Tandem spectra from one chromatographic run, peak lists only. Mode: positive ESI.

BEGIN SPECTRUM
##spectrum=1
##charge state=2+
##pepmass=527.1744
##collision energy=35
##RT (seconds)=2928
181.0290:0.035, 311.0967:0.076, 388.2222:0.045, 397.2652:0.064, 401.2228:0.021, 410.1545:0.081, 415.1965:0.034, 424.3351:0.039
444.1364:0.050, 453.1723:0.631, 453.8198:0.027, 462.1533:1.000, 462.7940:0.063, 489.2154:0.212, 518.1956:0.106, 595.3063:0.035
743.2649:0.100, 745.3680:0.021, 753.3220:0.036, 775.1768:0.026
END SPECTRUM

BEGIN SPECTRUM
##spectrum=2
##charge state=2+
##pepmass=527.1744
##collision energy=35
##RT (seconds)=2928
181.0687:0.034, 311.2136:0.064, 388.1752:0.022, 397.3890:0.044, 410.3221:0.069, 415.2120:0.020, 424.4417:0.044, 444.3698:0.059
453.3820:0.599, 462.3177:1.000, 489.3709:0.202, 518.3400:0.106, 595.2620:0.027, 743.2152:0.083, 744.2451:0.032, 753.1943:0.026
END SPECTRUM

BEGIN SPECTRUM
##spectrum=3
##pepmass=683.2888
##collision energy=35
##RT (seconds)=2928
258.2051:0.026, 286.1569:0.098, 287.1842:0.056, 288.1560:0.054, 301.1441:0.822, 302.1458:0.614, 303.1473:0.611, 403.3193:0.042
434.1820:0.020, 435.2694:0.053, 464.3217:0.022, 465.2338:0.042, 467.2278:0.150, 493.3136:0.086, 507.2477:0.036, 511.1222:0.090
525.2354:0.301, 549.1470:0.136, 550.3483:0.265, 551.1906:0.792, 596.2426:0.022, 597.2620:0.087, 607.2789:0.055, 615.2991:0.053
623.2626:0.021, 633.2874:0.110, 647.3263:0.080, 651.3427:1.000, 665.2210:0.066
END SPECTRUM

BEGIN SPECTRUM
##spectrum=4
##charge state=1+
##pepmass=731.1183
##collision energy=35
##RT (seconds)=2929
271.0236:0.044, 306.1924:0.047, 403.3499:0.060, 445.1467:0.028, 461.1858:0.134, 489.0851:0.031, 497.2836:0.083, 507.3726:0.040
512.3956:0.032, 523.5125:0.040, 527.8328:0.085, 540.3185:0.044, 551.2038:0.056, 582.3324:0.091, 601.1293:0.050, 607.0903:0.034
611.0867:0.028, 626.8595:0.031, 642.6266:0.064, 651.2773:1.000, 656.7048:0.034, 664.1907:0.126, 665.2579:0.050, 668.6667:0.115
681.2485:0.037, 684.7133:0.094, 685.4222:0.069, 687.0191:0.056, 687.6384:0.034, 692.0793:0.037, 695.5182:0.090, 697.8239:0.060
698.5204:0.040, 699.3680:0.144, 712.3646:0.367, 713.4853:0.323
END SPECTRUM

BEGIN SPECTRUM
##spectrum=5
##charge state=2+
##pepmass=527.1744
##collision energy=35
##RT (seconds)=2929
181.0833:0.020, 311.1786:0.058, 388.4670:0.026, 397.4326:0.036, 410.4440:0.057, 424.5038:0.027, 444.4814:0.051, 453.4778:0.517
454.3877:0.046, 462.4929:1.000, 489.5507:0.184, 518.4813:0.091, 595.2742:0.024, 743.2200:0.058, 744.2273:0.032, 753.1955:0.021
END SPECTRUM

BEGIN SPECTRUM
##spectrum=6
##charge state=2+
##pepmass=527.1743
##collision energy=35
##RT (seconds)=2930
181.0578:0.034, 311.2284:0.077, 388.1841:0.038, 397.2049:0.048, 401.2117:0.021, 410.1056:0.070, 415.2935:0.031, 424.3155:0.039
444.2158:0.071, 453.2576:0.731, 462.2302:1.000, 489.1862:0.234, 518.1323:0.091, 595.2828:0.046, 725.3337:0.022, 743.2803:0.100
745.3872:0.025, 753.3033:0.037, 775.2430:0.025
END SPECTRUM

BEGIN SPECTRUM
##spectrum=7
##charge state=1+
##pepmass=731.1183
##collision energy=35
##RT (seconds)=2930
307.2948:0.030, 330.8708:0.021, 369.3989:0.023, 420.4039:0.021, 455.4239:0.030, 468.9599:0.021, 482.4191:0.025, 483.2587:0.021
520.3202:0.021, 528.1090:0.072, 540.8256:0.021, 565.0959:0.021, 577.2198:0.022, 599.3747:0.040, 647.5882:0.029, 650.5401:0.055
651.1850:1.000, 651.8502:0.039, 684.8494:0.043, 685.6041:0.022, 695.4249:0.062, 712.3951:0.083, 713.5339:0.052
END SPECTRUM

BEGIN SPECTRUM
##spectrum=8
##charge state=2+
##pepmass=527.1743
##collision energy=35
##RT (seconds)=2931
180.9907:0.047, 311.1143:0.118, 312.1637:0.020, 388.4636:0.052, 397.4885:0.063, 401.4641:0.028, 410.2250:0.088, 410.9123:0.048
415.4741:0.037, 424.4901:0.055, 435.4865:0.024, 444.4941:0.087, 453.5074:0.986, 454.3958:0.078, 462.2336:1.000, 462.8430:0.750
489.4688:0.323, 490.2859:0.038, 518.4506:0.179, 595.2172:0.047, 596.2342:0.021, 725.3207:0.025, 743.2347:0.108, 744.2878:0.063
745.2141:0.029, 753.2172:0.029, 775.2344:0.022
END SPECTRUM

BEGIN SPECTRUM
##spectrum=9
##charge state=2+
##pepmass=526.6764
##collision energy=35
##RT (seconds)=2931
162.9957:0.021, 181.1346:0.036, 311.1901:0.098, 397.1772:0.042, 401.3016:0.029, 410.2263:0.057, 415.2618:0.026, 424.1865:0.044
443.2418:0.021, 444.2502:0.058, 453.1295:0.518, 462.2330:1.000, 480.3450:0.022, 489.1440:0.221, 518.2144:0.084, 595.2520:0.040
725.3279:0.021, 743.3505:0.120, 745.4119:0.022, 753.2755:0.020, 775.2737:0.021
END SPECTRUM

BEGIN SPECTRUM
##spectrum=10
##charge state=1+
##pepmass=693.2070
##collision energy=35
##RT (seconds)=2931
271.1200:1.000, 272.1941:0.082, 433.1262:0.859, 434.0732:0.106, 531.2193:0.127
END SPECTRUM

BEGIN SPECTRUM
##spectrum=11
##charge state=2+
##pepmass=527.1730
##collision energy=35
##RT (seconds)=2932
181.0140:0.039, 311.1693:0.087, 388.3108:0.021, 397.2582:0.035, 410.1859:0.076, 424.2092:0.027, 444.1993:0.058, 453.2166:0.652
462.2186:1.000, 489.1692:0.231, 518.1912:0.114, 595.2436:0.050, 725.1797:0.022, 742.6219:0.024, 743.2823:0.097, 745.3281:0.022
753.1392:0.029, 775.2838:0.025
END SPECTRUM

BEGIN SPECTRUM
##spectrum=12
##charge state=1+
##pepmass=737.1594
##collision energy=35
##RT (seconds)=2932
271.0963:1.000, 433.2386:0.043, 475.1772:0.029, 489.2586:0.057, 519.1404:0.636, 651.1465:0.128, 693.2484:0.025, 719.2819:0.036
END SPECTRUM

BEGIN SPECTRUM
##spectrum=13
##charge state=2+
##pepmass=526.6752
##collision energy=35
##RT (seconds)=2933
163.0247:0.022, 181.0156:0.033, 310.9486:0.070, 388.2460:0.031, 397.3100:0.041, 410.1857:0.090, 415.2944:0.023, 424.2462:0.031
444.2096:0.083, 453.1301:0.664, 462.1428:1.000, 489.2578:0.149, 518.2536:0.099, 595.1641:0.048, 613.3299:0.029, 725.4219:0.029
743.2073:0.138, 775.1500:0.033
END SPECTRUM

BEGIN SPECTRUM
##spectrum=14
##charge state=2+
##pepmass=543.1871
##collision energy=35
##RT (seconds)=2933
181.0367:0.023, 310.1118:0.021, 311.1747:0.112, 404.2820:0.022, 413.1959:0.023, 417.2488:0.022, 426.1490:0.056, 442.1996:0.023
444.1781:0.030, 451.2139:0.087, 453.1913:0.095, 460.1541:0.175, 462.1651:0.045, 469.1421:0.693, 469.9000:0.027, 478.1124:0.552
479.1921:0.020, 496.4018:0.034, 505.1704:0.156, 509.2004:0.026, 516.2006:0.078, 518.1771:0.292, 525.1567:0.435, 527.1694:0.228
534.0848:1.000, 627.3055:0.020, 743.3574:0.037, 757.3441:0.045, 774.5792:0.027, 775.3821:0.088, 795.1804:0.031, 813.3266:0.021
END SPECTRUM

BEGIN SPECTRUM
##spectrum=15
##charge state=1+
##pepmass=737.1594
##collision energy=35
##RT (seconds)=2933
271.0983:1.000, 272.1544:0.043, 433.2095:0.040, 475.1635:0.027, 489.1990:0.064, 519.1498:0.681, 520.2519:0.043, 651.1469:0.152
693.1494:0.026, 719.1931:0.033
END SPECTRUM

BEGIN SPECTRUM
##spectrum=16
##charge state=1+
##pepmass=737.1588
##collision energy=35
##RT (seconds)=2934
271.1330:1.000, 433.1011:0.044, 475.2520:0.030, 489.2826:0.055, 519.1568:0.616, 651.1409:0.140, 693.2286:0.025, 719.1169:0.041
END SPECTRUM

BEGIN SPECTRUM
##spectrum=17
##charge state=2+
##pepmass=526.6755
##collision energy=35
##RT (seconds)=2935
181.0550:0.037, 311.2314:0.126, 388.2670:0.049, 397.2389:0.051, 410.2200:0.068, 424.2349:0.030, 444.2324:0.088, 453.1723:0.685
462.1608:1.000, 462.8162:0.023, 489.2122:0.240, 518.2415:0.083, 595.2619:0.084, 725.1699:0.020, 742.5923:0.027, 743.3572:0.108
753.2025:0.038
END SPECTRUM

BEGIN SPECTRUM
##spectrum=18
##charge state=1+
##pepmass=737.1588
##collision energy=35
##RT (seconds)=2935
271.1247:1.000, 272.1894:0.045, 433.1230:0.038, 475.1780:0.029, 489.1949:0.057, 519.1506:0.680, 520.2106:0.042, 651.1308:0.181
693.1618:0.031, 719.1356:0.035
END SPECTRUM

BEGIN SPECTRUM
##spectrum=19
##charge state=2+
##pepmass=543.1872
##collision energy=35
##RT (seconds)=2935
181.0532:0.027, 311.2289:0.126, 385.1072:0.035, 409.3102:0.036, 426.0422:0.028, 430.2811:0.038, 431.3239:0.023, 442.2310:0.027
444.2063:0.026, 451.1899:0.077, 453.2023:0.123, 460.2330:0.237, 462.2354:0.043, 469.1330:0.792, 478.0801:0.525, 487.3903:0.021
495.2852:0.039, 496.2064:0.041, 504.2994:0.020, 505.2642:0.151, 509.2927:0.031, 516.0191:0.088, 518.1320:0.346, 525.1449:0.396
527.1068:0.221, 534.0598:1.000, 645.3295:0.022, 743.1892:0.036, 757.2038:0.062, 774.3348:0.021, 775.2517:0.144, 795.2516:0.023
END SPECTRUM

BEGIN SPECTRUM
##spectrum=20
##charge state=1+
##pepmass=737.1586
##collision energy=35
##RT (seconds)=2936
271.0834:1.000, 433.1419:0.043, 475.2211:0.030, 489.1636:0.047, 519.1464:0.611, 651.1931:0.149, 693.2284:0.025, 719.1476:0.034
END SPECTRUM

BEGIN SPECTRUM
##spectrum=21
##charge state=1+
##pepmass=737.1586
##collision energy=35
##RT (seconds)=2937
271.1106:1.000, 272.1340:0.043, 433.1326:0.042, 475.1398:0.032, 489.1901:0.055, 519.1572:0.679, 520.1404:0.046, 651.1564:0.166
693.1511:0.029, 719.1232:0.040
END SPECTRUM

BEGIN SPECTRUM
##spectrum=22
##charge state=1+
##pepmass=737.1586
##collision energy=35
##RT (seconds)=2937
271.0767:1.000, 272.1003:0.765, 273.1822:0.110, 433.1472:0.037, 434.1039:0.037, 476.2053:0.041, 489.1951:0.053, 490.2255:0.082
491.3063:0.024, 519.1446:0.303, 520.1447:0.762, 521.1252:0.194, 651.2120:0.036, 652.1649:0.229, 653.2959:0.058, 694.2590:0.042
720.1614:0.055, 721.2055:0.023
END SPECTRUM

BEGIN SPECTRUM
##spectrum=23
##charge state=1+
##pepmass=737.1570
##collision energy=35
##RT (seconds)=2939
271.1095:1.000, 272.1181:0.782, 273.2069:0.125, 433.1713:0.032, 434.2324:0.044, 475.3622:0.020, 476.2362:0.041, 489.2943:0.036
490.2264:0.064, 502.2642:0.022, 519.1692:0.314, 520.1912:0.870, 521.1327:0.190, 651.4351:0.065, 652.1932:0.235, 653.2863:0.073
694.1307:0.044, 720.1315:0.069, 721.1495:0.023
END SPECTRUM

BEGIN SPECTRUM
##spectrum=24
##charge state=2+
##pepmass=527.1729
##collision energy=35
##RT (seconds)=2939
181.0515:0.027, 311.1021:0.067, 312.1659:0.022, 313.0867:0.030, 398.1337:0.041, 411.1219:0.061, 425.3419:0.035, 445.1325:0.070
453.6550:0.114, 454.3615:0.677, 463.0776:1.000, 463.7662:0.169, 489.7157:0.028, 490.4774:0.224, 519.2293:0.114, 597.2553:0.030
743.2114:0.032, 744.2664:0.027, 745.2714:0.064, 777.2501:0.025
END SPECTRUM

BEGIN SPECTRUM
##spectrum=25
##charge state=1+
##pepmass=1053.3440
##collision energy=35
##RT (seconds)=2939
577.3553:0.050, 594.7791:0.104, 595.4476:0.275, 743.2805:0.039, 757.3527:0.025, 774.3631:0.179, 775.3529:0.558, 792.5298:0.033
793.4014:0.116, 829.3967:0.024, 847.4006:0.051, 886.3368:0.026, 887.4661:0.022, 904.2577:0.298, 905.2905:1.000, 922.3357:0.255
923.2603:0.659, 977.4982:0.045, 1034.5048:0.155, 1035.4839:0.294
END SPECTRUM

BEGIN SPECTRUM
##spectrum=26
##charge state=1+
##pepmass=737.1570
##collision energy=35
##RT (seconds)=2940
271.1459:1.000, 272.1193:0.797, 273.1780:0.115, 433.1650:0.027, 434.2215:0.033, 476.2347:0.033, 489.1735:0.035, 490.1959:0.082
519.3102:0.396, 520.2021:0.733, 521.1800:0.181, 651.3450:0.031, 652.1805:0.227, 653.1572:0.065, 694.2462:0.039, 720.1880:0.063
END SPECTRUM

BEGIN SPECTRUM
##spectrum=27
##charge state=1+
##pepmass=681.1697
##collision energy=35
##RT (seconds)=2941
258.1127:0.023, 286.1218:0.089, 301.1556:1.000, 302.2117:0.044, 433.2325:0.038, 463.1259:0.032, 505.1643:0.026, 549.1655:0.599
550.2067:0.042, 595.1124:0.052
END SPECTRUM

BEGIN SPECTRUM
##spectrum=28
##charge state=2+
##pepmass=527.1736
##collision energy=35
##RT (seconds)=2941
181.0495:0.037, 311.1934:0.079, 312.1536:0.029, 313.1691:0.029, 398.4028:0.043, 410.5665:0.042, 411.2535:0.073, 425.0469:0.043
444.9971:0.091, 445.8430:0.025, 453.6608:0.319, 454.3555:0.729, 462.6898:0.471, 463.3086:1.000, 490.0829:0.286, 490.9223:0.041
519.1168:0.143, 519.7966:0.024, 595.2016:0.028, 597.2576:0.028, 743.2707:0.045, 744.3553:0.071, 745.3037:0.062, 746.3049:0.021
755.2735:0.020, 777.2234:0.021
END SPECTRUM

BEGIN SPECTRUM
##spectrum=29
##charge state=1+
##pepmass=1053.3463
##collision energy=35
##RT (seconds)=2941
577.2357:0.031, 594.3037:0.049, 595.2789:0.395, 725.4041:0.024, 743.2984:0.031, 774.4432:0.149, 775.2555:0.571, 776.2487:0.021
777.3970:0.021, 792.4205:0.025, 793.3168:0.102, 829.2501:0.045, 847.4023:0.036, 887.2924:0.046, 904.4653:0.348, 905.3274:1.000
922.3043:0.200, 923.3073:0.742, 977.3273:0.032, 1034.4692:0.156, 1035.4973:0.383
END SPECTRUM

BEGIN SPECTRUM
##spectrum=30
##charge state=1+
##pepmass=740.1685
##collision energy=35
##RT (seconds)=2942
271.1434:1.000, 272.1570:0.696, 273.1060:0.437, 274.2044:0.047, 433.1937:0.033, 434.2073:0.025, 435.1873:0.042, 490.2382:0.041
491.2399:0.060, 519.1505:0.242, 520.1525:0.310, 521.1735:0.764, 522.1709:0.178, 651.4327:0.035, 653.0637:0.295, 654.2814:0.050
695.1703:0.050, 721.1563:0.082
END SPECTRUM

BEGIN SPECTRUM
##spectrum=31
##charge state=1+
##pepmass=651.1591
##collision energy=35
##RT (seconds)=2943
271.1065:1.000, 403.2230:0.023, 433.1354:0.052, 475.2155:0.034, 519.1436:0.645, 565.1063:0.052
END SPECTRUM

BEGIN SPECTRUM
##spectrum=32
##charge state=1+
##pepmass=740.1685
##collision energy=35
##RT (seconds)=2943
271.0951:1.000, 272.1315:0.667, 273.0974:0.420, 433.2308:0.038, 434.1959:0.024, 435.1703:0.042, 477.2982:0.037, 489.2303:0.032
490.2679:0.035, 491.2230:0.069, 519.2608:0.277, 520.3295:0.406, 521.1767:0.780, 522.2485:0.042, 651.1422:0.025, 652.3603:0.058
653.1812:0.286, 695.1690:0.060, 721.1570:0.090
END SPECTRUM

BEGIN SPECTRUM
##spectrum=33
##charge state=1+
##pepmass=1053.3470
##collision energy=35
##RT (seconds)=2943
577.3104:0.045, 595.3275:0.360, 725.3630:0.041, 743.3485:0.063, 757.4160:0.040, 774.2125:0.070, 775.2084:0.594, 776.1616:0.037
792.5642:0.038, 793.3605:0.111, 829.2347:0.035, 847.4136:0.043, 887.3365:0.022, 904.2798:0.216, 905.2816:1.000, 922.4423:0.224
923.3290:0.754, 977.2493:0.047, 1034.4253:0.110, 1035.3575:0.344
END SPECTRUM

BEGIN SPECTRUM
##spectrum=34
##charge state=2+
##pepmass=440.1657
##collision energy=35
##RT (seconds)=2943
131.0546:0.030, 146.9999:0.103, 181.0438:0.034, 259.2654:0.038, 277.1886:0.066, 301.1004:0.053, 310.2153:0.023, 311.2278:0.105
322.3712:0.034, 323.1796:0.066, 328.0569:0.039, 357.1100:0.031, 365.4311:0.286, 366.2448:0.628, 374.4333:1.000, 375.1738:0.410
393.2325:0.048, 401.4462:0.268, 402.2019:0.162, 407.5488:0.034, 408.2350:0.092, 421.2947:0.092, 422.3832:0.052, 430.5769:0.243
431.2753:0.673, 455.2364:0.079, 551.3666:0.023, 569.4236:0.086, 584.2159:0.039, 585.2917:0.254, 601.3628:0.031, 731.3362:0.022
747.2741:0.053, 748.5754:0.042, 749.4377:0.048
END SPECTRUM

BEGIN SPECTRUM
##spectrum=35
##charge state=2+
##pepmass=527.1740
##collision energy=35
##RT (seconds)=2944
181.0046:0.027, 311.0535:0.053, 313.1642:0.022, 389.1199:0.030, 398.4263:0.031, 411.4133:0.062, 425.1260:0.047, 445.1531:0.055
453.6688:0.098, 454.3889:0.737, 463.1677:1.000, 463.8017:0.193, 490.3145:0.247, 519.2410:0.119, 519.8881:0.031, 597.2518:0.025
743.2418:0.025, 744.2230:0.032, 745.2305:0.071, 746.3083:0.033
END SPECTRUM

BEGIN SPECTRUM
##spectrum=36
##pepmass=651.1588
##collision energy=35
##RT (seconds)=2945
271.1079:1.000, 403.2440:0.020, 433.1438:0.050, 475.1827:0.034, 519.1277:0.622, 565.1205:0.057
END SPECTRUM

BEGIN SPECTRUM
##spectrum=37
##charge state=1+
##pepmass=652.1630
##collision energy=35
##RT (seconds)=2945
271.0771:1.000, 272.0901:0.163, 403.2508:0.025, 433.1479:0.043, 475.1452:0.036, 519.1498:0.652, 520.2031:0.183, 565.1217:0.070
END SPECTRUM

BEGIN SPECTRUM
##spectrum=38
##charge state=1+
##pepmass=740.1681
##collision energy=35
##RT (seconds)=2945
271.1510:1.000, 272.1315:0.654, 273.0896:0.443, 274.2283:0.042, 433.1442:0.030, 434.1574:0.029, 435.2545:0.037, 477.2640:0.032
489.2237:0.036, 490.2344:0.047, 491.2432:0.072, 519.2215:0.219, 520.1989:0.327, 521.1957:0.754, 522.2410:0.117, 652.6529:0.107
653.2599:0.193, 654.1976:0.055, 695.1292:0.051, 721.1492:0.070
END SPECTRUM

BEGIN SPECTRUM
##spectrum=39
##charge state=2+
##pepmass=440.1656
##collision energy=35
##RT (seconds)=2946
130.9259:0.034, 146.9388:0.097, 163.0718:0.022, 180.9760:0.041, 259.1783:0.054, 277.2090:0.068, 301.1713:0.107, 310.1238:0.031
311.2050:0.116, 322.4242:0.058, 323.1320:0.059, 337.1920:0.030, 357.0800:0.027, 365.5728:0.299, 366.2476:0.728, 374.4659:0.733
375.2299:0.544, 393.2592:0.032, 401.4572:0.231, 402.2348:0.155, 407.4984:0.040, 408.1721:0.119, 421.3159:0.064, 422.2416:0.061
431.0302:1.000, 431.7307:0.023, 455.3101:0.082, 551.3519:0.022, 569.3663:0.100, 584.0412:0.044, 585.1888:0.287, 601.3386:0.028
655.1786:0.024, 699.4163:0.033, 747.5002:0.034, 749.5178:0.041
END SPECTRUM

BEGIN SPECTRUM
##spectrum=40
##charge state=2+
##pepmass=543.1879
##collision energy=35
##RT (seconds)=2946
310.3564:0.023, 311.1779:0.094, 395.3410:0.027, 404.3201:0.022, 413.1931:0.023, 426.2010:0.039, 451.2458:0.054, 453.1491:0.137
460.1885:0.148, 462.1944:0.026, 469.1003:1.000, 469.7977:0.043, 477.6354:0.070, 478.3043:0.208, 496.2753:0.058, 505.2530:0.124
509.2110:0.023, 516.1474:0.052, 518.2008:0.243, 524.4367:0.072, 525.2607:0.224, 527.1032:0.369, 534.0543:0.867, 534.8555:0.061
645.3248:0.022, 725.3381:0.024, 743.0480:0.026, 757.3594:0.027, 774.7283:0.028, 775.4314:0.046, 795.2611:0.025
END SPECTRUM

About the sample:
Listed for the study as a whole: Petroselinum crispum, blank sample
Mass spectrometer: LTQ-FT (Thermo Fisher Scientific)
Run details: organism: Petroselinum crispum; tissue: root; treatment: cultivation shelf grown, 15N labeled; cultivar: Paramount
Study: LC-MS analysis of parsley
